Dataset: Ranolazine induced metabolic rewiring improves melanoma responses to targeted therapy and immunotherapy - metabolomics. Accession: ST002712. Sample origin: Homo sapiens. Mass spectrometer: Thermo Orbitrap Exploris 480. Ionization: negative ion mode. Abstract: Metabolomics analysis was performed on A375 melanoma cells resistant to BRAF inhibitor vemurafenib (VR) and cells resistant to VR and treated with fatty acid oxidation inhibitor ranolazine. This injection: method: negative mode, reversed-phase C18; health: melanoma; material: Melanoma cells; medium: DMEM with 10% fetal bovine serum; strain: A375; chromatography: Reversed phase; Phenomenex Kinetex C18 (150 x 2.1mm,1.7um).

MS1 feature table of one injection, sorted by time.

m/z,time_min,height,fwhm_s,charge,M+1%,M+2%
683.583,3.31,1.8e5,3,-,-,-
683.565,3.31,1.2e5,3,-,-,-
641.573,3.32,5.0e5,3,1,53,-
104.331,3.32,4.2e5,4,-,-,-
533.352,3.32,3.5e5,2,1,36,-
98.320,3.32,2.8e5,3,-,-,-
785.670,3.32,2.6e5,2,-,-,-
772.529,3.32,2.4e5,4,-,-,-
873.650,3.32,2.4e5,2,-,-,-
788.523,3.32,2.2e5,2,1,54,-
617.482,3.32,2.1e5,7,1,61,-
765.527,3.32,1.9e5,2,1,32,-
831.695,3.32,1.9e5,2,-,-,-
395.258,3.32,1.7e5,3,-,-,-
474.388,3.32,1.2e5,1,-,-,-
100.827,3.32,1.0e5,3,-,-,-
104.582,3.32,1.0e5,2,-,-,-
729.553,3.32,9.5e4,3,-,-,-
104.330,3.32,8.8e4,5,-,-,-
98.819,3.32,8.6e4,4,-,-,-
736.492,3.32,7.6e4,4,-,-,-
497.218,3.32,5.8e4,2,-,-,-
452.278,3.32,1.6e5,2,-,-,-
611.384,3.32,1.3e5,7,1,54,-
720.498,3.32,1.1e5,4,-,-,-
168.034,3.32,9.5e4,12,-,-,-
684.569,3.32,9.2e4,2,-,-,-
421.300,3.33,1.5e5,3,-,-,-
135.971,3.33,9.0e4,10,-,-,-
160.911,3.33,7.5e4,11,-,-,-
260.129,3.33,6.8e4,5,-,-,-
168.989,3.33,6.2e4,15,-,-,-
227.399,3.33,5.1e5,3,-,-,-
455.232,3.33,2.5e5,3,-,-,-
738.508,3.33,1.8e5,6,1,54,-
740.523,3.33,1.0e5,4,-,-,-
103.040,3.33,6.9e4,2,-,-,-
465.307,3.34,1.0e5,4,-,-,-
351.251,3.34,9.3e4,2,-,-,-
111.000,3.34,8.0e4,8,-,-,-
270.252,3.34,2.0e5,2,-,-,-
172.958,3.34,9.4e4,4,-,-,-
137.987,3.35,9.5e4,8,-,-,-
647.306,3.35,1.0e5,5,-,-,-
78.919,3.35,6.1e4,15,-,-,-
131.990,3.35,6.1e4,2,-,-,-
136.863,3.35,5.4e4,3,-,-,-
589.336,3.36,6.3e5,1,1,26,-
265.148,3.36,4.4e5,17,-,-,-
760.513,3.36,3.2e5,2,-,-,-
194.049,3.36,2.7e5,7,-,-,-
680.549,3.36,2.5e5,2,-,-,-
248.973,3.36,2.2e5,22,-,-,-
702.597,3.36,2.1e5,7,-,-,-
654.461,3.36,1.7e5,3,-,-,-
441.263,3.36,1.7e5,6,-,-,-
823.647,3.36,1.6e5,1,-,-,-
446.169,3.36,1.5e5,2,-,-,-
392.310,3.36,1.3e5,1,-,-,-
889.573,3.36,1.3e5,2,-,-,-
756.529,3.36,1.3e5,4,-,-,-
395.257,3.36,1.2e5,7,-,-,-
340.203,3.36,1.2e5,1,-,-,-
611.329,3.36,1.2e5,2,-,-,-
763.511,3.36,1.2e5,2,-,-,-
418.307,3.36,1.1e5,5,-,-,-
515.282,3.36,1.1e5,2,-,-,-
201.958,3.36,1.1e5,2,-,-,-
297.244,3.36,9.8e4,7,-,-,-
248.080,3.36,9.0e4,5,-,-,-
790.538,3.36,8.8e4,2,-,-,-
377.290,3.36,8.6e4,16,-,-,-
470.261,3.36,8.6e4,4,-,-,-
478.293,3.36,8.4e4,3,-,-,-
313.165,3.36,8.3e4,4,-,-,-
229.108,3.36,8.3e4,1,-,-,-
572.481,3.36,7.8e4,4,-,-,-
443.259,3.36,7.8e4,8,-,-,-
810.528,3.36,7.6e4,5,-,-,-
259.013,3.36,7.5e4,6,-,-,-
161.046,3.36,7.4e4,5,-,-,-
673.482,3.36,7.1e4,4,-,-,-
712.492,3.36,6.8e4,8,-,-,-
848.666,3.36,6.7e4,4,-,-,-
733.434,3.36,6.5e4,3,-,-,-
100.827,3.36,5.4e4,4,-,-,-
337.236,3.36,5.3e4,4,-,-,-
137.941,3.36,5.3e4,2,-,-,-
535.403,3.36,1.0e5,9,-,-,-
313.079,3.36,6.4e4,4,-,-,-
597.368,3.36,5.5e4,2,-,-,-
186.113,3.36,5.2e4,4,-,-,-
838.558,3.37,5.3e4,3,-,-,-
701.594,3.38,3.9e5,16,-,-,-
429.213,3.38,3.0e5,1,1,35,-
180.034,3.38,2.8e5,24,1,11,-
417.307,3.38,2.7e5,4,-,-,-
455.232,3.38,2.3e5,1,-,-,-
104.331,3.38,1.8e5,2,-,-,-
731.436,3.38,1.5e5,1,1,45,-
98.320,3.38,1.4e5,2,-,-,-
762.508,3.38,1.2e5,9,-,-,-
295.264,3.38,1.1e5,2,-,-,-
705.571,3.38,9.8e4,4,-,-,-
653.573,3.38,7.9e4,2,-,-,-
299.045,3.38,7.8e4,2,-,-,-
240.081,3.38,6.8e4,9,-,-,-
681.552,3.38,6.2e4,1,-,-,-
75.284,3.38,5.9e4,3,-,-,-
850.553,3.38,5.8e4,5,-,-,-
266.151,3.38,5.7e4,6,-,-,-
296.268,3.38,5.4e4,2,-,-,-
453.271,3.38,5.2e4,5,-,-,-
83.025,3.39,6.3e5,4,-,-,-
122.976,3.40,1.2e5,6,-,-,-
227.401,3.41,2.6e5,3,-,-,-
152.002,3.41,8.3e4,12,-,-,-
398.258,3.41,6.2e4,3,-,-,-
790.538,3.41,6.0e4,1,-,-,-
461.203,3.41,5.9e4,2,-,-,-
241.074,3.41,5.8e4,4,-,-,-
239.060,3.42,6.7e4,7,-,-,-
468.282,3.42,5.2e4,2,-,-,-
136.892,3.43,6.5e5,1,-,-,-
106.041,3.43,1.0e5,1,-,-,-
417.298,3.43,6.2e4,3,-,-,-
145.052,3.43,3.7e5,2,-,-,-
171.067,3.43,1.0e5,2,-,-,-
773.533,3.44,2.7e5,3,1,35,-
366.222,3.44,1.2e5,2,-,-,-
201.957,3.44,7.5e4,3,-,-,-
429.244,3.44,5.8e4,7,-,-,-
847.443,3.44,5.6e4,7,-,-,-
273.134,3.44,5.3e4,3,-,-,-
473.385,3.44,5.2e5,5,-,-,-
443.242,3.44,4.0e5,2,1,26,41
679.546,3.44,3.8e5,3,-,-,-
449.341,3.44,3.4e5,4,1,27,37
569.329,3.44,2.9e5,4,1,31,44
614.358,3.44,2.9e5,8,1,39,12
821.647,3.44,2.7e5,3,1,64,55
653.459,3.44,2.5e5,2,-,-,-
901.581,3.44,2.5e5,7,1,62,-
429.213,3.44,2.5e5,1,-,-,-
485.272,3.44,2.5e5,1,1,37,-
397.254,3.44,2.4e5,13,-,-,-
83.058,3.44,2.3e5,2,-,-,-
467.287,3.44,2.0e5,17,1,23,-
721.502,3.44,1.7e5,4,1,47,-
704.569,3.44,1.6e5,10,-,-,-
755.527,3.44,1.5e5,5,1,48,-
655.456,3.44,1.1e5,6,-,-,-
196.028,3.44,1.1e5,7,-,-,-
596.348,3.44,1.0e5,10,-,-,-
585.360,3.44,8.8e4,2,-,-,-
731.437,3.44,8.2e4,2,1,61,-
399.252,3.44,7.9e4,7,-,-,-
240.077,3.44,7.5e4,11,-,-,-
341.197,3.44,7.5e4,2,-,-,-
160.937,3.44,7.4e4,3,-,-,-
459.369,3.44,7.3e4,4,-,-,-
298.070,3.44,7.0e4,3,-,-,-
411.234,3.44,5.9e4,5,-,-,-
848.666,3.45,5.8e4,9,-,-,-
377.299,3.45,5.7e4,13,-,-,-
585.529,3.45,5.4e4,11,-,-,-
260.128,3.45,5.3e4,2,-,-,-
131.990,3.45,6.1e4,11,-,-,-
92.928,3.46,1.4e5,7,-,-,-
134.897,3.46,5.4e4,5,-,-,-
83.025,3.47,6.4e5,1,-,-,-
136.892,3.47,6.1e5,1,-,-,-
367.244,3.48,1.4e5,18,1,23,-
118.970,3.49,1.0e5,13,-,-,-
829.521,3.49,5.8e4,7,-,-,-
114.934,3.49,7.4e5,2,-,-,-
146.966,3.49,1.1e5,10,-,-,-
135.895,3.50,2.7e5,10,-,-,-
392.284,3.50,5.7e4,16,-,-,-
306.201,3.51,5.9e4,17,-,-,-
293.179,3.51,6.9e4,8,-,-,-
598.497,3.51,6.4e4,9,-,-,-
145.052,3.51,2.8e5,1,-,-,-
680.478,3.51,7.9e4,7,-,-,-
99.020,3.51,6.1e4,2,-,-,-
631.341,3.52,3.3e5,2,1,36,38
658.360,3.52,1.0e5,1,1,26,-
641.370,3.52,7.9e4,2,1,51,-
369.301,3.52,5.8e4,3,-,-,-
112.986,3.53,7.5e5,10,-,-,-
128.010,3.53,5.4e5,2,-,-,-
365.247,3.53,3.9e5,21,-,-,-
655.385,3.53,3.5e5,2,1,39,11
161.914,3.53,3.2e5,20,-,-,-
137.892,3.53,2.2e5,11,-,-,-
92.928,3.53,1.9e5,11,-,-,-
119.947,3.53,1.7e5,12,-,-,-
143.991,3.53,1.3e5,15,-,-,-
342.173,3.53,6.5e4,14,1,35,-
544.450,3.53,5.5e4,6,-,-,-
134.897,3.54,6.6e4,3,-,-,-
106.041,3.55,4.5e5,2,-,-,-
157.052,3.55,2.0e5,1,-,-,-
171.067,3.55,1.8e5,2,-,-,-
94.925,3.55,1.2e5,22,-,-,-
121.944,3.55,6.0e4,11,-,-,-
128.010,3.56,3.9e5,1,-,-,-
368.266,3.58,2.1e5,19,-,-,-
157.052,3.58,3.9e5,1,-,-,-
65.015,3.58,3.8e5,1,-,-,-
171.067,3.58,3.2e5,1,-,-,-
159.067,3.58,3.1e5,1,-,-,-
68.014,3.58,1.0e5,1,-,-,-
173.083,3.58,1.0e5,1,-,-,-
431.338,3.60,1.7e5,2,1,26,-
121.029,3.60,1.1e5,2,-,-,-
130.957,3.60,7.8e4,19,-,-,-
367.270,3.60,6.2e4,12,-,-,-
407.293,3.60,1.6e5,2,1,29,53
501.416,3.60,1.0e5,7,-,-,-
214.859,3.60,6.2e4,8,-,-,-
106.041,3.60,1.8e5,1,-,-,-
216.854,3.61,4.4e5,9,-,-,-
145.052,3.61,3.3e5,2,-,-,-
155.866,3.61,6.2e4,11,-,-,-
159.939,3.62,3.3e5,8,-,-,-
173.046,3.63,1.8e5,11,-,-,-
477.372,3.63,1.3e5,6,-,-,-
159.939,3.64,3.4e5,10,-,-,-
156.945,3.64,1.5e5,12,-,-,-
421.148,3.64,1.3e5,12,-,-,-
366.250,3.64,9.4e4,17,-,-,-
174.887,3.64,8.1e4,11,-,-,-
347.094,3.64,5.8e4,2,-,-,-
656.459,3.64,5.3e4,6,-,-,-
351.252,3.64,1.8e5,3,-,-,-
641.573,3.64,1.7e5,4,1,51,-
217.854,3.64,1.0e5,9,-,-,-
345.282,3.64,5.8e4,4,-,-,-
759.661,3.64,5.2e4,2,-,-,-
157.052,3.65,4.2e5,1,-,-,-
171.067,3.65,3.0e5,2,-,-,-
155.036,3.65,2.2e5,2,-,-,-
169.052,3.65,1.4e5,1,-,-,-
156.031,3.65,7.0e4,5,-,-,-
368.241,3.65,6.5e4,3,-,-,-
135.895,3.65,6.2e5,13,-,-,-
567.536,3.65,6.1e5,2,1,43,-
614.563,3.65,6.0e5,4,-,-,-
341.223,3.65,3.6e5,3,1,19,27
757.657,3.65,2.7e5,4,-,-,-
329.270,3.65,2.6e5,2,1,26,-
132.900,3.65,2.5e5,15,-,-,-
589.518,3.65,2.4e5,2,1,42,15
523.349,3.65,1.8e5,4,1,32,-
229.067,3.65,9.1e4,10,-,-,-
70.816,3.65,8.7e4,3,-,-,-
276.054,3.65,7.8e4,15,-,-,-
383.190,3.65,7.1e4,3,-,-,-
319.241,3.66,4.9e5,3,1,21,37
445.372,3.66,4.6e5,3,1,36,-
87.009,3.66,4.3e5,12,-,-,-
277.051,3.66,3.4e5,18,1,11,-
160.938,3.66,1.0e5,12,-,-,-
180.034,3.66,1.1e5,7,-,-,-
65.015,3.67,5.8e5,1,-,-,-
157.052,3.67,3.5e5,1,-,-,-
419.151,3.67,2.9e5,21,-,-,-
159.067,3.67,1.8e5,1,-,-,-
615.567,3.67,1.4e5,3,-,-,-
758.659,3.67,1.4e5,4,-,-,-
589.469,3.67,1.3e5,4,1,52,-
69.009,3.67,8.7e4,2,-,-,-
159.942,3.67,7.9e4,12,-,-,-
68.174,3.67,7.5e4,3,-,-,-
731.436,3.67,7.3e4,5,-,-,-
423.182,3.67,6.8e4,3,-,-,-
513.366,3.67,6.5e4,3,-,-,-
569.542,3.67,6.4e4,2,-,-,-
447.270,3.67,6.4e4,7,-,-,-
84.009,3.67,6.0e4,12,-,-,-
343.171,3.67,4.2e5,17,1,14,-
201.958,3.67,8.3e4,6,-,-,-
513.355,3.67,7.9e4,2,-,-,-
441.263,3.67,7.1e4,4,-,-,-
401.141,3.67,6.1e4,6,-,-,-
128.010,3.69,4.3e5,7,-,-,-
99.926,3.69,1.2e5,13,-,-,-
713.300,3.69,4.4e5,3,1,38,15
309.280,3.69,3.8e5,2,1,25,-
658.360,3.69,2.3e5,2,1,41,-
879.636,3.69,1.8e5,3,1,77,15
342.178,3.69,1.4e5,7,-,-,-
72.821,3.69,6.8e4,2,-,-,-
70.149,3.69,5.4e4,2,-,-,-
657.392,3.71,1.4e5,2,-,-,-
65.015,3.71,3.9e5,2,-,-,-
157.051,3.71,3.1e5,1,-,-,-
171.067,3.71,2.1e5,1,-,-,-
68.014,3.71,1.2e5,1,-,-,-
273.075,3.71,5.5e4,14,-,-,-
128.010,3.72,4.7e5,1,-,-,-
154.966,3.72,2.4e5,11,-,-,-
227.399,3.72,1.9e5,4,-,-,-
153.869,3.72,1.1e5,2,-,-,-
215.033,3.72,7.7e4,2,-,-,-
100.004,3.73,1.1e5,7,-,-,-
221.121,3.74,6.1e5,20,1,12,-
114.020,3.74,1.3e5,9,-,-,-
389.325,3.74,6.4e4,5,-,-,-
128.010,3.74,6.5e5,3,-,-,-
112.986,3.74,5.4e5,1,-,-,-
159.030,3.74,7.7e4,11,-,-,-
367.215,3.74,6.9e4,5,-,-,-
256.997,3.75,9.6e4,12,-,-,-
143.035,3.75,8.3e4,5,-,-,-
367.358,3.75,8.1e4,4,-,-,-
331.140,3.75,7.9e4,4,-,-,-
329.288,3.75,7.5e4,4,-,-,-
201.040,3.75,7.4e4,4,-,-,-
115.004,3.75,7.4e4,9,-,-,-
570.466,3.75,7.0e4,5,-,-,-
351.252,3.75,2.1e5,2,-,-,-
187.061,3.75,1.5e5,4,-,-,-
535.403,3.75,9.3e4,6,-,-,-
453.271,3.75,8.9e4,3,-,-,-
200.986,3.75,8.6e4,3,-,-,-
259.082,3.75,6.6e4,4,-,-,-
201.906,3.75,6.5e4,5,-,-,-
118.927,3.76,7.6e5,6,-,-,-
87.009,3.76,6.5e5,6,-,-,-
159.066,3.76,2.7e5,4,-,-,-
245.103,3.76,2.5e5,5,-,-,-
102.957,3.76,2.2e5,4,-,-,-
642.373,3.76,1.7e5,3,1,25,-
203.056,3.76,1.6e5,3,-,-,-
579.358,3.76,1.6e5,3,-,-,-
425.185,3.76,1.4e5,6,-,-,-
403.325,3.76,1.4e5,2,-,-,-
210.044,3.76,1.4e5,2,-,-,-
207.106,3.76,1.1e5,3,-,-,-
217.072,3.76,1.1e5,4,-,-,-
298.070,3.76,1.1e5,4,-,-,-
194.049,3.76,8.8e4,8,-,-,-
243.087,3.76,7.9e4,5,-,-,-
215.056,3.76,7.8e4,4,-,-,-
97.066,3.76,7.5e4,4,-,-,-
849.549,3.76,7.1e4,3,-,-,-
271.228,3.76,7.1e4,4,-,-,-
557.418,3.76,7.0e4,2,-,-,-
84.022,3.76,6.0e4,5,-,-,-
343.268,3.76,5.9e4,4,-,-,-
133.051,3.76,5.6e4,2,-,-,-
303.109,3.76,5.5e4,4,-,-,-
597.368,3.76,5.5e4,3,-,-,-
127.076,3.76,5.4e4,3,-,-,-
534.409,3.76,6.5e5,6,1,17,-
173.046,3.76,5.6e5,4,1,8,9
701.594,3.76,3.2e5,5,1,63,16
285.083,3.76,2.5e5,5,-,-,-
78.986,3.76,2.5e5,1,-,-,-
473.385,3.76,2.5e5,6,-,-,-
773.534,3.76,2.3e5,3,-,-,-
288.073,3.76,2.1e5,4,-,-,-
165.019,3.76,2.0e5,16,-,-,-
201.077,3.76,1.7e5,3,-,-,-
175.061,3.76,1.4e5,3,-,-,-
129.019,3.76,1.3e5,11,-,-,-
152.986,3.76,1.2e5,3,-,-,-
257.103,3.76,1.1e5,4,-,-,-
102.020,3.76,1.0e5,2,-,-,-
273.134,3.76,1.0e5,4,-,-,-
449.295,3.76,1.0e5,6,-,-,-
403.289,3.76,1.0e5,5,-,-,-
213.077,3.76,1.0e5,4,-,-,-
287.114,3.76,9.8e4,4,-,-,-
215.051,3.76,9.0e4,4,-,-,-
301.129,3.76,8.7e4,2,-,-,-
699.497,3.76,8.7e4,2,-,-,-
170.046,3.76,8.5e4,3,-,-,-
315.145,3.76,8.4e4,4,-,-,-
913.582,3.76,7.9e4,2,-,-,-
175.080,3.76,7.3e4,17,-,-,-
255.087,3.76,6.8e4,3,-,-,-
160.062,3.76,6.8e4,1,-,-,-
156.030,3.76,6.2e4,3,-,-,-
915.596,3.76,6.1e4,2,-,-,-
345.155,3.76,6.0e4,3,-,-,-
287.150,3.76,5.5e4,4,-,-,-
460.077,3.76,5.5e4,3,-,-,-
177.040,3.76,5.4e4,4,-,-,-
128.035,3.77,5.1e5,1,-,-,-
468.136,3.77,4.8e5,2,-,-,-
885.550,3.77,4.8e5,2,1,51,-
72.993,3.77,4.1e5,10,-,-,-
161.046,3.77,3.2e5,12,-,-,-
138.971,3.77,3.2e5,3,-,-,-
887.566,3.77,3.1e5,3,1,50,-
131.035,3.77,3.0e5,4,-,-,-
861.550,3.77,2.9e5,3,1,64,-
